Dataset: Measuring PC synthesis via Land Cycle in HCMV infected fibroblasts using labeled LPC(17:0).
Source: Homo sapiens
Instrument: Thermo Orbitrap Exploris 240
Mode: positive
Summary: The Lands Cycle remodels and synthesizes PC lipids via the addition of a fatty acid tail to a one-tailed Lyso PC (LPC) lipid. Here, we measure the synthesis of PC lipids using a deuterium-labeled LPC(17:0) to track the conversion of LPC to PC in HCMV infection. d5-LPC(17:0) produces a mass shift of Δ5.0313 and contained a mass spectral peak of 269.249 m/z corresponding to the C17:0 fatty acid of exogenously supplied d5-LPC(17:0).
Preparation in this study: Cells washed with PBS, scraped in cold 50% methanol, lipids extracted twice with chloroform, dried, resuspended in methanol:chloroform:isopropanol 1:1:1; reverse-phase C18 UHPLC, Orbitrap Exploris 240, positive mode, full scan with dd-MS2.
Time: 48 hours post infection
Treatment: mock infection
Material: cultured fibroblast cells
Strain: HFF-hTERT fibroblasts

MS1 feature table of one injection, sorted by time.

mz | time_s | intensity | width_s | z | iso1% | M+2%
934.6358 | 442 | 6.2e5 | 4 | - | - | -
918.6170 | 442 | 2.4e5 | 4 | - | - | -
1507.0546 | 442 | 1.7e5 | 5 | - | - | -
770.5565 | 443 | 5.4e5 | 10 | - | - | -
792.4910 | 443 | 3.5e5 | 4 | 1 | 68 | -
576.4749 | 444 | 5.0e5 | 3 | - | - | -
563.5189 | 444 | 4.5e5 | 4 | - | - | -
840.5732 | 444 | 3.0e5 | 13 | - | - | -
524.4072 | 444 | 1.9e5 | 7 | - | - | -
1154.7520 | 444 | 5.2e5 | 4 | 1 | 102 | -
768.4906 | 444 | 4.6e5 | 7 | - | - | -
698.2545 | 444 | 2.7e5 | 9 | - | - | -
730.6181 | 445 | 5.3e5 | 3 | - | - | -
847.5980 | 445 | 3.8e5 | 6 | - | - | -
736.5416 | 445 | 2.8e5 | 4 | - | - | -
1477.1028 | 445 | 1.9e5 | 6 | - | - | -
797.5273 | 446 | 5.2e5 | 10 | - | - | -
738.5421 | 446 | 4.9e5 | 5 | - | - | -
1458.0501 | 446 | 4.1e5 | 3 | 1 | 89 | -
756.4927 | 446 | 3.8e5 | 5 | - | - | -
872.6357 | 446 | 3.7e5 | 3 | - | - | -
707.4902 | 446 | 3.4e5 | 5 | - | - | -
1436.0683 | 447 | 2.8e5 | 3 | 1 | 100 | -
819.6575 | 447 | 2.8e5 | 4 | - | - | -
842.5660 | 447 | 2.2e5 | 6 | - | - | -
856.5359 | 447 | 2.2e5 | 5 | - | - | -
867.5836 | 448 | 2.5e5 | 6 | - | - | -
1116.7371 | 448 | 1.8e5 | 5 | - | - | -
616.4624 | 448 | 1.8e5 | 10 | - | - | -
790.5733 | 448 | 4.4e5 | 16 | 1 | 62 | -
836.6042 | 448 | 4.3e5 | 14 | - | - | -
811.5434 | 448 | 4.1e5 | 7 | - | - | -
817.5761 | 448 | 2.8e5 | 15 | - | - | -
852.5242 | 448 | 2.5e5 | 5 | - | - | -
666.6865 | 449 | 5.8e5 | 4 | - | - | -
660.5918 | 449 | 5.7e5 | 6 | - | - | -
820.6413 | 449 | 5.3e5 | 10 | - | - | -
1491.1183 | 449 | 3.4e5 | 7 | - | - | -
807.6359 | 449 | 3.1e5 | 6 | - | - | -
489.2246 | 449 | 2.8e5 | 113 | - | - | -
722.5104 | 449 | 2.2e5 | 7 | - | - | -
824.5379 | 449 | 2.2e5 | 7 | - | - | -
794.5060 | 450 | 4.7e5 | 6 | - | - | -
710.5085 | 450 | 3.7e5 | 7 | - | - | -
398.3628 | 450 | 3.1e5 | 12 | - | - | -
1464.0919 | 450 | 3.0e5 | 7 | - | - | -
705.5614 | 451 | 3.6e5 | 15 | - | - | -
846.5994 | 451 | 3.1e5 | 12 | - | - | -
517.4466 | 451 | 1.7e5 | 8 | - | - | -
803.5708 | 452 | 5.8e5 | 13 | - | - | -
789.0677 | 452 | 2.9e5 | 6 | - | - | -
829.6778 | 452 | 2.8e5 | 6 | - | - | -
816.5741 | 452 | 4.6e5 | 20 | - | - | -
1489.1019 | 452 | 3.2e5 | 3 | - | - | -
228.9658 | 452 | 1.7e5 | 6 | - | - | -
707.5772 | 453 | 6.2e5 | 10 | - | - | -
1526.1978 | 453 | 5.2e5 | 8 | - | - | -
1526.1125 | 453 | 4.4e5 | 3 | 1 | 126 | -
1538.1089 | 453 | 4.2e5 | 9 | - | - | -
512.4075 | 453 | 3.8e5 | 8 | - | - | -
641.6547 | 454 | 6.1e5 | 4 | - | - | -
1504.1304 | 454 | 5.4e5 | 3 | 1 | 107 | 97
821.6448 | 454 | 2.7e5 | 6 | - | - | -
395.2258 | 454 | 2.4e5 | 11 | - | - | -
624.2355 | 454 | 2.4e5 | 6 | - | - | -
855.5840 | 455 | 6.0e5 | 9 | 1 | 57 | -
817.6374 | 455 | 5.0e5 | 13 | - | - | -
707.5410 | 455 | 4.8e5 | 9 | - | - | -
840.5238 | 455 | 4.5e5 | 10 | - | - | -
844.5361 | 455 | 3.0e5 | 9 | - | - | -
1512.0975 | 455 | 2.8e5 | 4 | 1 | 97 | -
520.3630 | 455 | 2.6e5 | 6 | - | - | -
1530.1390 | 455 | 2.4e5 | 6 | - | - | -
805.5760 | 455 | 1.9e5 | 13 | - | - | -
627.5340 | 455 | 5.2e5 | 7 | - | - | -
806.5073 | 456 | 4.5e5 | 7 | - | - | -
743.5771 | 456 | 4.2e5 | 16 | - | - | -
736.5247 | 456 | 3.8e5 | 6 | - | - | -
760.2183 | 456 | 3.2e5 | 13 | - | - | -
1551.1168 | 456 | 3.1e5 | 5 | 1 | 140 | -
804.5740 | 457 | 5.3e5 | 14 | - | - | -
1547.1785 | 457 | 4.4e5 | 9 | 1 | 71 | -
842.5891 | 457 | 4.2e5 | 18 | - | - | -
796.0753 | 457 | 4.0e5 | 6 | - | - | -
1146.3252 | 457 | 3.6e5 | 6 | - | - | -
798.0898 | 457 | 3.5e5 | 10 | - | - | -
763.5315 | 457 | 2.4e5 | 9 | - | - | -
624.3519 | 457 | 2.0e5 | 9 | - | - | -
1147.3260 | 458 | 4.2e5 | 5 | - | - | -
679.6509 | 458 | 4.2e5 | 3 | - | - | -
572.4880 | 458 | 3.8e5 | 5 | - | - | -
785.0817 | 458 | 3.7e5 | 13 | - | - | -
808.6410 | 458 | 3.3e5 | 6 | - | - | -
867.5431 | 459 | 5.1e5 | 18 | - | - | -
516.5136 | 459 | 3.7e5 | 5 | - | - | -
762.5284 | 459 | 2.8e5 | 4 | - | - | -
1529.1301 | 459 | 2.7e5 | 5 | - | - | -
485.2725 | 459 | 1.9e5 | 7 | - | - | -
718.5932 | 459 | 4.4e5 | 6 | - | - | -
819.6080 | 459 | 4.2e5 | 13 | - | - | -
1470.0886 | 459 | 4.0e5 | 4 | - | - | -
1517.1293 | 459 | 2.6e5 | 7 | - | - | -
770.5079 | 460 | 5.5e5 | 6 | 1 | 54 | -
596.5655 | 460 | 4.6e5 | 4 | - | - | -
1491.1136 | 460 | 3.8e5 | 3 | 1 | 112 | -
1546.1735 | 460 | 3.4e5 | 6 | - | - | -
1122.7857 | 460 | 2.6e5 | 4 | - | - | -
437.2725 | 460 | 2.5e5 | 33 | - | - | -
1498.1657 | 460 | 2.2e5 | 5 | - | - | -
771.6363 | 461 | 5.8e5 | 9 | - | - | -
839.6301 | 461 | 5.7e5 | 20 | - | - | -
1518.1457 | 461 | 5.2e5 | 5 | 1 | 105 | -
1515.1146 | 461 | 4.6e5 | 4 | - | - | -
833.6727 | 461 | 4.4e5 | 4 | - | - | -
1469.1307 | 461 | 3.9e5 | 3 | - | - | -
282.2790 | 461 | 3.8e5 | 3 | - | - | -
502.3525 | 461 | 3.4e5 | 21 | - | - | -
894.5625 | 461 | 2.8e5 | 7 | - | - | -
741.5615 | 462 | 3.5e5 | 4 | - | - | -
816.5497 | 463 | 4.9e5 | 6 | - | - | -
848.6147 | 463 | 4.5e5 | 14 | - | - | -
696.6127 | 463 | 4.3e5 | 5 | 1 | 67 | -
860.6148 | 463 | 4.2e5 | 17 | - | - | -
746.5071 | 463 | 3.6e5 | 7 | - | - | -
853.6462 | 463 | 2.5e5 | 9 | - | - | -
804.5495 | 464 | 4.3e5 | 8 | 1 | 70 | -
757.5926 | 465 | 4.4e5 | 13 | - | - | -
805.0967 | 465 | 3.6e5 | 7 | - | - | -
624.3503 | 465 | 1.8e5 | 8 | - | - | -
881.5589 | 466 | 5.5e5 | 16 | - | - | -
636.5921 | 466 | 3.8e5 | 6 | - | - | -
398.3627 | 466 | 3.1e5 | 13 | - | - | -
228.9659 | 466 | 2.4e5 | 11 | - | - | -
769.6182 | 467 | 5.8e5 | 7 | 1 | 45 | -
802.5808 | 467 | 3.7e5 | 4 | 2 | 74 | -
813.5590 | 467 | 3.7e5 | 14 | - | - | -
855.5428 | 467 | 3.1e5 | 12 | - | - | -
1553.2246 | 467 | 3.0e5 | 8 | - | - | -
550.2173 | 467 | 2.9e5 | 3 | - | - | -
866.5409 | 467 | 2.5e5 | 8 | - | - | -
718.5931 | 467 | 2.3e5 | 4 | - | - | -
832.2394 | 467 | 2.1e5 | 13 | - | - | -
841.6466 | 467 | 5.9e5 | 10 | - | - | -
797.0823 | 467 | 4.0e5 | 11 | - | - | -
742.5349 | 467 | 3.8e5 | 4 | - | - | -
790.0753 | 467 | 3.6e5 | 9 | - | - | -
791.1240 | 467 | 2.4e5 | 5 | - | - | -
806.6048 | 468 | 6.0e5 | 13 | - | - | -
820.6205 | 468 | 4.0e5 | 22 | 1 | 53 | -
886.5896 | 468 | 4.0e5 | 13 | 1 | 76 | -
882.5622 | 468 | 3.4e5 | 17 | - | - | -
805.5990 | 468 | 2.9e5 | 5 | - | - | -
450.3576 | 468 | 2.6e5 | 6 | - | - | -
1132.7682 | 469 | 5.0e5 | 3 | - | - | -
580.5464 | 469 | 4.7e5 | 3 | - | - | -
854.5399 | 470 | 5.3e5 | 6 | - | - | -
600.5193 | 470 | 4.3e5 | 12 | - | - | -
842.6493 | 470 | 4.2e5 | 16 | - | - | -
818.5902 | 470 | 3.8e5 | 16 | - | - | -
831.6530 | 470 | 2.8e5 | 11 | - | - | -
849.6187 | 470 | 2.4e5 | 12 | - | - | -
762.5269 | 470 | 2.3e5 | 13 | - | - | -
844.6046 | 470 | 2.1e5 | 8 | - | - | -
807.6075 | 471 | 3.6e5 | 8 | - | - | -
859.5712 | 471 | 3.6e5 | 8 | - | - | -
1111.7901 | 471 | 2.6e5 | 3 | - | - | -
644.5728 | 471 | 2.2e5 | 6 | - | - | -
858.5520 | 471 | 2.2e5 | 7 | - | - | -
572.4363 | 471 | 2.0e5 | 10 | - | - | -
946.7173 | 473 | 5.4e5 | 3 | - | - | -
1339.8827 | 473 | 5.1e5 | 4 | - | - | -
1159.7876 | 473 | 4.2e5 | 4 | - | - | -
862.6307 | 473 | 4.2e5 | 16 | 1 | 53 | -
796.5223 | 473 | 3.1e5 | 11 | 1 | 68 | -
1499.1230 | 473 | 2.2e5 | 9 | - | - | -
693.5615 | 473 | 1.7e5 | 5 | - | - | -
835.6674 | 474 | 3.9e5 | 8 | - | - | -
823.6679 | 474 | 3.6e5 | 18 | - | - | -
847.6884 | 474 | 2.8e5 | 5 | - | - | -
705.5898 | 474 | 2.4e5 | 4 | - | - | -
690.5426 | 474 | 2.3e5 | 6 | - | - | -
743.5772 | 474 | 2.3e5 | 22 | - | - | -
734.6251 | 474 | 2.1e5 | 5 | - | - | -
419.3155 | 474 | 1.9e5 | 7 | - | - | -
1544.1564 | 474 | 1.8e5 | 5 | - | - | -
616.4625 | 474 | 1.7e5 | 9 | - | - | -
1493.1347 | 474 | 4.3e5 | 4 | - | - | -
1514.1135 | 474 | 3.8e5 | 3 | 1 | 92 | 94
796.0732 | 474 | 1.9e5 | 6 | - | - | -
341.2685 | 474 | 1.3e5 | 6 | - | - | -
819.6524 | 475 | 5.7e5 | 12 | - | - | -
807.6339 | 475 | 5.4e5 | 10 | - | - | -
784.5230 | 475 | 4.0e5 | 8 | 1 | 68 | -
763.7276 | 475 | 3.0e5 | 6 | - | - | -
790.5731 | 475 | 2.7e5 | 8 | - | - | -
858.5198 | 475 | 2.3e5 | 6 | - | - | -
819.5915 | 475 | 1.6e5 | 9 | - | - | -
380.3522 | 476 | 2.6e5 | 6 | - | - | -
818.5656 | 477 | 5.8e5 | 7 | 1 | 57 | -
523.4718 | 477 | 2.9e5 | 5 | - | - | -
1221.3456 | 477 | 2.3e5 | 4 | 1 | 104 | -
749.6137 | 477 | 2.2e5 | 9 | - | - | -
563.4641 | 477 | 2.1e5 | 4 | - | - | -
890.5845 | 477 | 2.0e5 | 13 | - | - | -
824.6710 | 477 | 1.9e5 | 12 | - | - | -
523.5196 | 478 | 3.8e5 | 4 | - | - | -
808.6205 | 478 | 2.7e5 | 10 | - | - | -
813.5438 | 478 | 2.3e5 | 11 | - | - | -
840.5476 | 478 | 1.9e5 | 5 | - | - | -
1220.3448 | 478 | 1.5e5 | 6 | - | - | -
760.5225 | 478 | 3.9e5 | 5 | 1 | 38 | -
852.5693 | 478 | 1.5e5 | 9 | - | - | -
490.2280 | 478 | 1.0e5 | 10 | - | - | -
816.5481 | 479 | 2.1e5 | 6 | 1 | 62 | -
612.1808 | 479 | 1.3e5 | 34 | - | - | -
251.1640 | 479 | 1.3e5 | 4 | - | - | -
822.5389 | 479 | 1.0e5 | 6 | - | - | -
767.5767 | 480 | 5.9e5 | 6 | - | - | -
843.6623 | 480 | 4.6e5 | 16 | - | - | -
850.6307 | 480 | 3.5e5 | 12 | 1 | 55 | -
901.6368 | 480 | 1.7e5 | 8 | - | - | -
806.1050 | 480 | 1.6e5 | 7 | - | - | -
718.5936 | 480 | 1.0e5 | 7 | - | - | -
634.5403 | 481 | 3.3e5 | 6 | 1 | 42 | -
804.0910 | 481 | 1.5e5 | 6 | - | - | -
845.6680 | 481 | 1.1e5 | 10 | - | - | -
574.5554 | 481 | 8.8e4 | 4 | - | - | -
537.3946 | 482 | 4.0e5 | 3 | - | - | -
808.6553 | 482 | 2.3e5 | 10 | - | - | -
828.5480 | 482 | 2.2e5 | 6 | 1 | 73 | -
617.5130 | 482 | 2.2e5 | 5 | - | - | -
718.6337 | 482 | 2.0e5 | 9 | - | - | -
639.4954 | 482 | 1.8e5 | 4 | - | - | -
599.5030 | 482 | 1.5e5 | 4 | - | - | -
635.4644 | 482 | 8.5e4 | 10 | - | - | -
590.5482 | 483 | 5.2e5 | 4 | - | - | -
1124.8018 | 483 | 4.0e5 | 4 | 1 | 96 | -
1146.7841 | 483 | 3.6e5 | 4 | - | - | -
826.5711 | 483 | 2.7e5 | 9 | - | - | -
589.4800 | 483 | 2.4e5 | 7 | - | - | -
584.5246 | 483 | 2.3e5 | 7 | - | - | -
855.6622 | 483 | 1.7e5 | 10 | 1 | 69 | -
634.5763 | 483 | 1.6e5 | 3 | - | - | -
577.5189 | 483 | 1.4e5 | 6 | - | - | -
834.5226 | 483 | 1.1e5 | 9 | - | - | -
766.6546 | 483 | 3.3e5 | 8 | - | - | -
868.5555 | 483 | 2.6e5 | 10 | 1 | 71 | -
669.6864 | 483 | 2.4e5 | 3 | - | - | -
860.6129 | 483 | 2.3e5 | 10 | 1 | 45 | -
550.5555 | 483 | 2.0e5 | 3 | - | - | -
810.6525 | 483 | 2.0e5 | 12 | - | - | -
549.4876 | 483 | 1.7e5 | 6 | - | - | -
835.6560 | 483 | 1.7e5 | 9 | - | - | -
872.5677 | 483 | 1.5e5 | 6 | - | - | -
880.5912 | 483 | 8.1e4 | 6 | - | - | -
668.6183 | 484 | 2.1e5 | 7 | - | - | -
1172.7997 | 485 | 4.0e5 | 3 | - | - | -
798.5381 | 485 | 2.8e5 | 10 | - | - | -
425.1742 | 485 | 1.3e5 | 23 | - | - | -
946.5720 | 485 | 1.3e5 | 14 | - | - | -
484.3842 | 485 | 1.2e5 | 5 | - | - | -
804.5887 | 485 | 1.1e5 | 20 | - | - | -
762.5273 | 485 | 1.0e5 | 28 | - | - | -
1150.8175 | 486 | 4.0e5 | 4 | 1 | 65 | -
1184.7790 | 486 | 2.1e5 | 3 | - | - | -
704.5582 | 486 | 1.5e5 | 12 | - | - | -
702.5428 | 486 | 1.4e5 | 6 | - | - | -
562.5555 | 487 | 6.2e5 | 3 | 1 | 30 | -
742.5742 | 487 | 4.4e5 | 14 | - | - | -
1202.7906 | 487 | 3.0e5 | 4 | - | - | -
844.6651 | 487 | 2.8e5 | 16 | - | - | -
736.6120 | 487 | 2.3e5 | 15 | - | - | -
960.7332 | 487 | 1.7e5 | 3 | - | - | -
1153.8281 | 487 | 1.3e5 | 3 | - | - | -
862.5712 | 487 | 1.3e5 | 3 | - | - | -
602.5480 | 487 | 1.2e5 | 3 | - | - | -
517.4466 | 487 | 1.2e5 | 16 | - | - | -
1174.7577 | 487 | 9.7e4 | 3 | - | - | -
1226.7714 | 487 | 8.4e4 | 3 | - | - | -
895.5747 | 487 | 2.9e5 | 14 | 1 | 67 | -
772.6653 | 487 | 2.8e5 | 3 | - | - | -
706.5741 | 487 | 2.1e5 | 7 | - | - | -
580.5661 | 487 | 2.0e5 | 3 | - | - | -
827.5748 | 487 | 1.5e5 | 10 | - | - | -
832.5818 | 487 | 9.3e4 | 7 | - | - | -
879.5877 | 488 | 4.0e5 | 11 | - | - | -
804.5481 | 488 | 1.8e5 | 8 | - | - | -
883.6159 | 488 | 1.6e5 | 14 | - | - | -
1162.8180 | 489 | 4.9e5 | 4 | 1 | 76 | -
1184.8001 | 489 | 3.8e5 | 3 | 1 | 62 | -
828.6351 | 489 | 3.7e5 | 25 | - | - | -
781.5925 | 489 | 3.4e5 | 9 | - | - | -
682.6812 | 489 | 1.6e5 | 3 | - | - | -
803.5742 | 489 | 1.5e5 | 7 | - | - | -
694.7176 | 489 | 1.5e5 | 4 | - | - | -
579.4020 | 489 | 1.3e5 | 34 | - | - | -
593.5976 | 490 | 6.1e5 | 6 | 1 | 45 | -
694.4952 | 490 | 2.2e5 | 5 | - | - | -
736.5057 | 490 | 2.0e5 | 4 | - | - | -
761.7120 | 490 | 1.9e5 | 6 | - | - | -
802.6768 | 490 | 1.7e5 | 8 | - | - | -
1061.6225 | 490 | 1.6e5 | 3 | - | - | -
638.5714 | 490 | 1.3e5 | 6 | - | - | -
813.5438 | 490 | 1.2e5 | 29 | - | - | -
816.5746 | 490 | 1.1e5 | 7 | - | - | -
674.5043 | 490 | 1.0e5 | 9 | - | - | -
643.5267 | 490 | 1.0e5 | 4 | - | - | -
420.2188 | 490 | 1.0e5 | 13 | - | - | -
837.6830 | 491 | 3.9e5 | 10 | 1 | 74 | -
694.6337 | 491 | 2.4e5 | 8 | - | - | -
778.5884 | 491 | 2.3e5 | 3 | - | - | -
798.6805 | 491 | 2.2e5 | 6 | - | - | -
577.4799 | 491 | 2.0e5 | 5 | - | - | -
603.5343 | 491 | 1.4e5 | 6 | - | - | -
572.5248 | 491 | 1.3e5 | 3 | - | - | -
888.6462 | 491 | 1.3e5 | 11 | - | - | -
704.5777 | 491 | 1.2e5 | 16 | - | - | -
489.4153 | 491 | 1.0e5 | 20 | - | - | -
587.5483 | 491 | 5.6e5 | 5 | - | - | -
624.6395 | 491 | 2.9e5 | 4 | - | - | -
774.5379 | 491 | 2.3e5 | 6 | 1 | 50 | -
537.4874 | 491 | 2.0e5 | 3 | - | - | -
282.2790 | 491 | 1.9e5 | 4 | - | - | -
310.3104 | 491 | 1.7e5 | 4 | - | - | -
786.6254 | 491 | 1.4e5 | 10 | - | - | -
656.6185 | 491 | 1.3e5 | 12 | - | - | -
888.5861 | 491 | 1.2e5 | 5 | - | - | -
440.3581 | 491 | 8.7e4 | 5 | - | - | -
780.5894 | 492 | 5.9e5 | 9 | - | - | -
752.5554 | 492 | 5.7e5 | 7 | 1 | 51 | -
610.5402 | 493 | 3.8e5 | 8 | 1 | 53 | -
615.4955 | 493 | 2.9e5 | 9 | 1 | 42 | -
889.6357 | 493 | 1.3e5 | 10 | - | - | -
221.1172 | 493 | 9.9e4 | 13 | - | - | -
663.6114 | 493 | 8.4e4 | 5 | - | - | -
824.5535 | 493 | 8.3e4 | 5 | - | - | -
834.5223 | 493 | 8.2e4 | 8 | - | - | -
802.5716 | 494 | 2.7e5 | 10 | - | - | -
904.5997 | 494 | 1.3e5 | 17 | 1 | 72 | -
695.6372 | 494 | 1.0e5 | 5 | - | - | -
869.6778 | 494 | 9.1e4 | 11 | - | - | -
781.6475 | 495 | 6.0e5 | 11 | 1 | 66 | 25
1138.8174 | 495 | 4.1e5 | 4 | 1 | 63 | -
842.5633 | 495 | 2.9e5 | 5 | 1 | 56 | -
792.6697 | 495 | 2.6e5 | 4 | - | - | -
1160.7995 | 495 | 2.6e5 | 4 | 1 | 69 | -
575.5031 | 495 | 1.9e5 | 9 | - | - | -
785.6242 | 495 | 4.2e5 | 19 | - | - | -
864.6463 | 495 | 3.3e5 | 15 | 1 | 78 | -
822.6361 | 495 | 2.4e5 | 17 | - | - | -
797.6489 | 495 | 2.1e5 | 11 | 1 | 43 | -
1294.3629 | 495 | 1.9e5 | 3 | 1 | 117 | -
1297.3626 | 495 | 1.8e5 | 3 | - | - | -
847.6648 | 495 | 1.7e5 | 11 | - | - | -
448.2694 | 496 | 7.2e4 | 9 | - | - | -
603.4959 | 497 | 4.5e5 | 6 | 1 | 35 | -
598.5403 | 497 | 4.2e5 | 6 | 1 | 43 | -
762.6256 | 497 | 3.2e5 | 15 | - | - | -
563.5032 | 497 | 2.6e5 | 7 | 1 | 42 | -
604.5639 | 497 | 2.1e5 | 3 | - | - | -
812.5541 | 497 | 1.6e5 | 9 | - | - | -
460.3056 | 497 | 8.2e4 | 9 | - | - | -
790.5716 | 498 | 5.0e5 | 5 | 1 | 51 | -
852.6462 | 498 | 4.0e5 | 17 | 1 | 79 | 25
682.6340 | 498 | 2.8e5 | 6 | 1 | 47 | -
660.5559 | 498 | 1.1e5 | 5 | - | - | -
1150.8175 | 499 | 5.5e5 | 4 | 1 | 56 | 19
1172.7999 | 499 | 2.7e5 | 4 | 1 | 74 | -
858.6809 | 499 | 1.2e5 | 11 | - | - | -
876.5868 | 499 | 8.8e4 | 6 | - | - | -
569.3663 | 499 | 8.1e4 | 6 | - | - | -
824.6142 | 499 | 5.5e5 | 11 | - | - | -
786.6809 | 499 | 5.4e5 | 5 | - | - | -
612.5922 | 499 | 3.2e5 | 19 | - | - | -
778.5720 | 499 | 1.7e5 | 11 | 1 | 65 | -
810.6363 | 499 | 1.5e5 | 10 | - | - | -
632.5971 | 499 | 9.6e4 | 3 | - | - | -
626.5865 | 499 | 7.9e4 | 8 | - | - | -
844.6048 | 499 | 7.8e4 | 10 | - | - | -
792.5878 | 500 | 2.5e5 | 5 | 1 | 55 | -
720.6497 | 500 | 1.6e5 | 6 | - | - | -
1215.9915 | 501 | 4.4e5 | 4 | 1 | 90 | -
597.5085 | 501 | 3.8e5 | 4 | 1 | 35 | -
636.5558 | 501 | 3.6e5 | 6 | 1 | 36 | -
601.5198 | 501 | 2.6e5 | 5 | - | - | -
641.5113 | 501 | 2.3e5 | 7 | 1 | 63 | -
687.4782 | 501 | 2.2e5 | 4 | - | - | -
851.6383 | 501 | 2.0e5 | 10 | - | - | -
636.5922 | 502 | 5.9e5 | 5 | 1 | 52 | -
641.5459 | 502 | 5.2e5 | 5 | - | - | -
786.6366 | 502 | 3.0e5 | 16 | - | - | -
693.5634 | 502 | 2.3e5 | 4 | - | - | -
845.6789 | 502 | 2.3e5 | 16 | - | - | -
920.6423 | 502 | 2.3e5 | 13 | 1 | 70 | -
594.5820 | 502 | 1.9e5 | 3 | - | - | -
857.6776 | 502 | 1.8e5 | 14 | - | - | -
616.5634 | 502 | 1.5e5 | 4 | - | - | -
1009.7664 | 502 | 1.4e5 | 5 | - | - | -
890.6618 | 502 | 1.4e5 | 11 | - | - | -
670.5614 | 502 | 1.4e5 | 4 | - | - | -
